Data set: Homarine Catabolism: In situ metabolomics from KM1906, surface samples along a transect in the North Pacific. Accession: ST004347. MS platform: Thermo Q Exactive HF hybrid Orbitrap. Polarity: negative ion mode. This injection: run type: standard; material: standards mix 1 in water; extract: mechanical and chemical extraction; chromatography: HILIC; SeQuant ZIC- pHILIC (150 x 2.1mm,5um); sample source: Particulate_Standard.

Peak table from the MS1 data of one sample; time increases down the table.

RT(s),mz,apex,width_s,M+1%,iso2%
623,118.040,1.6e5,8,-,-
623,138.066,9.8e4,9,-,-
623,328.027,6.5e4,5,-,-
625,212.132,1.7e5,46,-,-
625,219.070,9.1e4,18,-,-
625,93.018,8.5e4,9,-,-
625,159.011,6.6e4,8,-,-
625,61.017,2.4e5,19,-,-
625,211.911,1.7e5,15,-,-
625,529.176,1.3e5,15,-,-
625,212.235,1.3e5,15,-,-
625,212.015,1.2e5,7,-,-
625,112.998,1.1e5,32,-,-
625,192.911,9.8e4,44,-,-
625,281.248,9.6e4,21,-,-
625,166.956,7.7e4,45,-,-
625,63.961,6.6e4,22,-,-
625,283.630,6.3e4,31,-,-
625,146.024,6.0e4,15,-,-
625,99.044,5.5e4,26,-,-
625,82.960,5.3e4,6,-,-
625,170.996,5.0e4,9,-,-
626,346.013,1.1e5,14,-,-
626,339.904,9.5e4,63,-,-
627,105.935,7.7e4,31,-,-
627,262.031,7.4e4,8,-,-
627,155.065,6.4e4,16,-,-
628,141.000,2.7e5,140,-,-
628,354.066,7.4e4,17,-,-
629,551.158,9.3e4,8,-,-
630,143.555,3.0e5,17,-,-
630,227.072,1.1e5,40,-,-
630,103.039,7.3e4,29,-,-
630,289.116,6.1e4,8,-,-
631,101.060,2.8e5,156,-,-
631,337.906,1.6e5,27,-,-
631,212.018,1.5e5,46,-,-
631,470.009,1.4e5,15,-,-
631,148.112,1.2e5,24,-,-
631,599.229,9.5e4,10,-,-
631,249.970,7.8e4,5,-,-
631,164.034,6.0e4,20,-,-
632,332.084,1.6e5,13,-,-
632,129.055,1.0e5,71,-,-
632,215.009,7.6e4,9,-,-
632,288.909,7.2e4,24,-,-
632,72.008,6.5e4,14,-,-
632,573.140,5.6e4,10,-,-
632,94.996,5.4e4,16,-,-
633,68.013,2.8e5,11,-,-
633,148.051,2.6e5,15,-,-
633,121.051,2.6e5,6,-,-
633,163.062,2.6e5,4,-,-
633,195.905,2.5e5,212,-,-
633,136.051,2.4e5,18,-,-
633,82.040,2.3e5,3,-,-
633,171.066,2.3e5,4,-,-
633,82.029,2.2e5,11,-,-
633,122.035,1.9e5,5,-,-
633,392.032,1.7e5,15,-,-
633,205.071,1.2e5,28,-,-
633,227.065,1.1e5,22,-,-
633,280.041,1.0e5,16,-,-
633,200.056,9.7e4,20,-,-
634,242.176,1.0e5,14,-,-
634,474.842,7.5e4,16,-,-
634,93.019,6.6e4,5,-,-
634,125.899,6.0e4,6,-,-
635,92.049,2.7e5,53,-,-
635,119.053,1.1e5,16,-,-
635,151.039,5.6e4,18,-,-
635,123.965,5.3e4,9,-,-
635,175.061,2.2e5,98,-,-
635,135.035,8.4e4,6,-,-
635,103.998,6.5e4,7,-,-
636,249.977,1.8e5,148,-,-
637,95.975,3.0e5,95,-,-
637,189.076,1.8e5,40,-,-
637,228.069,1.0e5,54,-,-
637,137.035,8.5e4,50,-,-
638,145.051,3.5e5,5,-,-
638,136.051,2.4e5,7,-,-
638,171.066,2.1e5,4,-,-
638,130.040,2.0e5,10,-,-
638,105.045,1.6e5,9,-,-
638,150.066,1.3e5,13,-,-
638,147.067,1.2e5,5,-,-
638,162.066,1.2e5,6,-,-
638,159.011,5.2e4,10,-,-
640,131.053,9.4e4,16,-,-
640,129.018,7.8e4,34,-,-
640,170.996,6.4e4,11,-,-
641,212.016,1.1e5,24,-,-
641,227.201,7.3e4,8,-,-
641,196.903,5.4e4,7,-,-
642,211.912,6.5e4,5,-,-
643,146.024,6.2e4,23,-,-
644,118.040,2.0e5,6,-,-
644,105.935,9.1e4,10,-,-
644,165.040,7.0e4,35,-,-
644,61.036,6.4e4,6,-,-
644,294.888,6.2e4,6,-,-
644,156.951,6.1e4,15,-,-
644,158.126,4.5e4,5,-,-
645,137.023,3.4e5,12,-,-
645,304.016,2.0e5,19,-,-
645,122.035,9.0e4,6,-,-
645,143.070,6.6e4,13,-,-
645,144.974,5.2e4,6,-,-
645,198.954,4.9e4,11,-,-
645,195.027,1.2e5,24,-,-
645,184.937,8.6e4,17,-,-
645,99.044,7.7e4,40,-,-
645,100.039,7.4e4,5,-,-
645,206.163,6.6e4,24,-,-
645,99.019,4.6e4,6,-,-
646,414.875,7.7e4,8,-,-
646,341.109,7.2e4,24,-,-
647,90.009,7.9e4,6,-,-
647,116.933,6.7e4,30,-,-
649,155.034,2.0e5,22,-,-
649,424.988,1.5e5,22,-,-
649,273.883,6.6e4,7,-,-
649,227.201,5.5e4,5,-,-
650,305.011,3.6e5,29,-,-
650,113.034,2.1e5,21,-,-
650,382.989,1.1e5,29,-,-
650,153.027,9.9e4,27,-,-
650,94.037,7.2e4,15,-,-
650,283.630,5.7e4,5,-,-
651,111.044,2.4e5,18,-,-
651,341.097,8.6e4,15,-,-
651,207.036,7.0e4,11,-,-
651,327.081,6.7e4,6,-,-
651,99.007,5.8e4,15,-,-
651,127.039,4.7e4,9,-,-
651,215.082,4.7e4,8,-,-
652,146.064,1.3e5,20,-,-
653,127.050,2.4e5,15,-,-
653,310.911,6.8e4,24,-,-
653,189.040,6.6e4,12,-,-
653,285.082,4.8e4,7,-,-
654,167.043,2.3e5,20,-,-
654,299.097,1.1e5,10,-,-
654,227.058,6.7e4,15,-,-
654,124.008,6.7e4,33,-,-
655,196.902,7.5e4,9,-,-
655,328.922,7.3e4,13,-,-
655,250.945,2.3e5,21,-,-
655,114.018,1.4e5,31,-,-
655,143.034,9.8e4,23,-,-
655,143.070,8.2e4,23,-,-
656,63.961,4.7e4,14,-,-
656,100.039,4.6e4,7,-,-
657,292.016,2.7e5,23,-,-
657,211.277,1.4e5,31,-,-
657,155.065,1.1e5,23,-,-
657,196.054,9.4e4,28,-,-
657,126.020,6.5e4,10,-,-
657,215.009,6.4e4,24,-,-
658,397.004,1.1e5,25,-,-
658,93.045,9.1e4,20,-,-
658,227.201,6.3e4,15,-,-
658,166.956,4.8e4,5,-,-
659,228.081,3.6e5,16,-,-
659,145.051,3.5e5,4,-,-
659,91.029,3.1e5,4,-,-
659,68.013,2.8e5,4,-,-
659,148.051,2.3e5,5,-,-
659,92.024,2.1e5,4,-,-
659,65.013,2.1e5,4,-,-
659,150.066,1.8e5,6,-,-
659,134.035,1.5e5,5,-,-
659,82.040,1.5e5,7,-,-
659,157.051,1.3e5,6,-,-
659,186.078,1.2e5,9,-,-
659,99.019,1.0e5,8,-,-
659,110.035,9.5e4,5,-,-
659,125.899,9.5e4,23,-,-
659,111.019,8.7e4,12,-,-
660,130.061,3.6e5,14,-,-
660,298.113,5.1e4,7,-,-
662,152.043,1.1e5,17,-,-
662,227.063,8.3e4,4,-,-
662,169.007,8.2e4,13,-,-
662,217.071,6.7e4,9,-,-
662,406.004,6.5e4,7,-,-
663,249.970,5.0e4,11,-,-
664,61.001,3.3e5,161,-,-
664,72.008,5.0e4,9,-,-
664,61.036,4.6e4,4,-,-
664,197.021,3.0e5,12,-,-
664,328.027,1.3e5,41,-,-
664,226.048,7.5e4,19,-,-
664,159.029,5.6e4,14,-,-
665,113.060,4.9e4,12,-,-
666,263.097,1.5e5,13,-,-
666,417.957,5.6e4,7,-,-
667,78.958,3.4e5,24,-,-
667,114.935,1.2e5,25,-,-
667,192.911,7.0e4,30,-,-
667,242.176,6.9e4,28,-,-
667,293.891,6.9e4,18,-,-
667,196.902,6.1e4,8,-,-
668,200.056,5.1e4,14,-,-
669,343.063,2.3e5,25,-,-
669,192.988,1.4e5,11,-,-
669,383.056,1.3e5,26,-,-
669,162.066,9.9e4,9,-,-
669,144.974,7.5e4,4,-,-
669,152.995,4.3e4,9,-,-
670,103.998,6.0e4,8,-,-
672,68.013,2.9e5,6,-,-
672,92.024,2.9e5,4,-,-
672,65.013,2.8e5,8,-,-
672,136.051,2.7e5,4,-,-
672,123.055,2.6e5,5,-,-
672,82.029,2.4e5,4,-,-
672,120.056,2.4e5,9,-,-
672,171.066,2.3e5,4,-,-
672,148.051,2.2e5,12,-,-
672,163.062,2.1e5,6,-,-
672,105.045,1.9e5,19,-,-
672,131.035,1.9e5,4,-,-
672,221.999,1.8e5,15,-,-
672,82.040,1.8e5,6,-,-
672,186.078,1.8e5,5,-,-
672,66.008,1.7e5,7,-,-
672,65.997,1.7e5,12,-,-
672,81.045,1.5e5,14,-,-
672,147.067,1.4e5,10,-,-
672,110.035,1.3e5,10,-,-
672,111.055,1.2e5,9,-,-
672,227.058,1.1e5,11,-,-
672,173.082,1.0e5,11,-,-
672,90.009,9.4e4,7,-,-
672,177.077,8.9e4,9,-,-
673,355.055,2.4e5,27,-,-
673,103.039,8.0e4,22,-,-
674,177.033,8.5e4,25,-,-
674,166.956,8.0e4,10,-,-
674,239.140,7.1e4,23,-,-
674,355.978,6.6e4,11,-,-
675,134.035,1.8e5,16,-,-
675,176.043,7.5e4,49,-,-
675,198.954,6.5e4,14,-,-
677,157.011,1.1e5,18,-,-
677,116.933,6.4e4,16,-,-
677,126.055,4.7e4,6,-,-
678,212.017,1.5e5,18,-,-
678,135.035,7.8e4,5,-,-
678,100.039,5.8e4,16,-,-
678,125.899,4.7e4,7,-,-
679,339.980,2.2e5,28,-,-
679,203.055,1.1e5,59,-,-
679,221.971,8.7e4,20,-,-
679,136.947,6.9e4,27,-,-
680,375.041,3.5e5,23,-,-
680,210.059,3.3e5,27,-,-
680,212.131,1.5e5,44,-,-
680,227.063,1.0e5,17,-,-
680,232.020,9.5e4,12,-,-
680,112.998,8.3e4,10,-,-
680,143.034,7.0e4,18,-,-
680,336.327,5.9e4,14,-,-
681,439.999,2.2e5,19,35,-
681,143.045,1.1e5,19,-,-
681,156.954,1.1e5,29,-,-
681,239.944,8.8e4,24,-,-
682,166.014,2.8e5,27,-,-
682,278.000,2.5e5,26,-,-
682,176.025,1.9e5,29,-,-
682,187.996,1.8e5,16,-,-
682,124.000,6.0e4,31,-,-
683,100.076,9.6e4,18,-,-
683,189.053,8.0e4,11,-,-
683,72.008,7.6e4,7,-,-
683,227.201,6.8e4,12,-,-
683,210.038,2.4e5,16,-,-
683,362.022,1.5e5,18,-,-
683,414.876,6.9e4,25,-,-
685,211.911,1.6e5,12,-,-
685,61.017,1.4e5,24,-,-
685,187.061,6.9e4,12,-,-
685,198.954,6.4e4,5,-,-
686,281.248,6.6e4,7,-,-
687,227.059,1.6e5,11,-,-
687,298.914,8.0e4,16,-,-
687,95.983,7.5e4,5,-,-
687,152.534,7.0e4,13,-,-
687,143.070,6.4e4,12,-,-
687,111.936,5.2e4,6,-,-
689,328.058,2.0e5,15,-,-
689,212.017,1.4e5,45,-,-
689,530.172,1.0e5,9,-,-
689,350.040,8.7e4,14,-,-
689,397.023,8.6e4,22,-,-
689,118.050,6.5e4,12,-,-
690,61.017,2.4e5,28,-,-
690,121.051,2.2e5,7,-,-
690,82.029,1.6e5,14,-,-
690,159.066,1.4e5,14,-,-
690,150.066,1.3e5,9,-,-
690,157.051,1.2e5,8,-,-
690,212.235,1.1e5,32,-,-
690,189.077,1.0e5,21,-,-
690,133.051,9.7e4,8,-,-
690,239.140,8.2e4,9,-,-
690,99.044,8.2e4,14,-,-
690,103.039,6.8e4,14,-,-
691,191.055,2.2e5,59,-,-
691,131.035,1.5e5,8,-,-
691,118.040,1.3e5,17,-,-
691,135.035,8.3e4,20,-,-
691,165.040,7.7e4,19,-,-
691,196.054,7.3e4,6,-,-
691,414.876,5.8e4,4,-,-
692,168.027,2.1e5,15,-,-
692,123.055,1.3e5,22,-,-
692,242.176,9.6e4,27,-,-
692,189.040,8.1e4,75,-,-
692,320.011,2.0e5,14,-,-
692,123.901,1.7e5,36,-,-
692,527.054,7.8e4,7,-,-
693,312.899,1.2e5,21,-,-
693,166.956,7.2e4,27,-,-
693,176.043,6.6e4,5,-,-
693,196.903,6.5e4,18,-,-
694,404.105,2.8e5,15,-,-
694,114.935,1.5e5,17,-,-
694,385.073,8.7e4,17,-,-
694,199.007,8.0e4,35,-,-
694,496.178,6.5e4,13,-,-
695,397.988,1.5e5,15,-,-
695,321.087,1.5e5,24,-,-
695,286.912,1.1e5,75,-,-
697,141.000,2.6e5,166,-,-
697,200.056,1.3e5,29,-,-
697,192.911,9.9e4,9,-,-
698,488.162,3.6e5,12,22,-
698,377.085,1.4e5,16,-,-
698,81.045,1.3e5,23,-,-
699,508.145,2.2e5,12,-,-
699,218.067,1.3e5,28,-,-
699,95.983,6.7e4,6,-,-
699,401.075,6.2e4,11,-,-
700,294.888,6.7e4,13,-,-
700,125.899,6.6e4,23,-,-
701,293.975,7.5e4,10,-,-
701,212.237,6.9e4,6,-,-
701,156.951,6.1e4,14,-,-
702,161.045,3.6e5,103,-,-
702,473.282,9.7e4,19,-,-
702,333.065,7.7e4,9,-,-
702,206.162,6.5e4,9,-,-
702,188.010,2.6e5,14,-,-
702,474.146,2.2e5,11,-,-
702,228.003,1.3e5,17,-,-
702,129.055,8.1e4,15,-,-
703,91.029,3.6e5,11,-,-
703,163.062,2.1e5,10,-,-
703,170.984,1.7e5,11,-,-
703,95.024,1.4e5,5,-,-
703,187.061,9.1e4,8,-,-
703,157.051,8.4e4,7,-,-
703,100.039,7.0e4,10,-,-
703,99.044,5.0e4,14,-,-
704,516.204,1.2e5,12,-,-
704,149.002,7.7e4,6,-,-
704,239.140,7.0e4,5,-,-
704,143.070,5.9e4,17,-,-
704,112.984,5.0e4,5,-,-
704,363.106,4.9e4,5,-,-
705,227.056,1.2e5,16,-,-
705,159.029,4.9e4,11,-,-
705,118.050,4.7e4,6,-,-
706,269.044,1.1e5,21,-,-
706,79.956,5.1e4,14,-,-
707,168.024,1.8e5,14,-,-
707,110.984,7.1e4,28,-,-
708,289.030,1.7e5,16,-,-
708,196.903,5.0e4,5,-,-
708,93.017,5.0e4,5,-,-
709,112.998,5.6e4,11,-,-
710,61.002,1.5e5,15,-,-
710,203.055,1.1e5,24,-,-
710,146.024,8.8e4,19,-,-
710,114.935,8.5e4,8,-,-
710,134.034,5.3e4,8,-,-
711,78.958,2.8e5,36,-,-
711,196.070,2.1e5,21,-,-
711,305.996,1.9e5,15,-,-
712,244.059,2.9e5,22,-,-
712,383.973,1.6e5,20,-,-
712,196.054,7.6e4,25,-,-
712,215.082,7.4e4,12,-,-
712,348.054,2.4e5,19,-,-
712,139.937,1.4e5,69,-,-
712,194.004,1.0e5,9,-,-
712,283.630,5.8e4,4,-,-
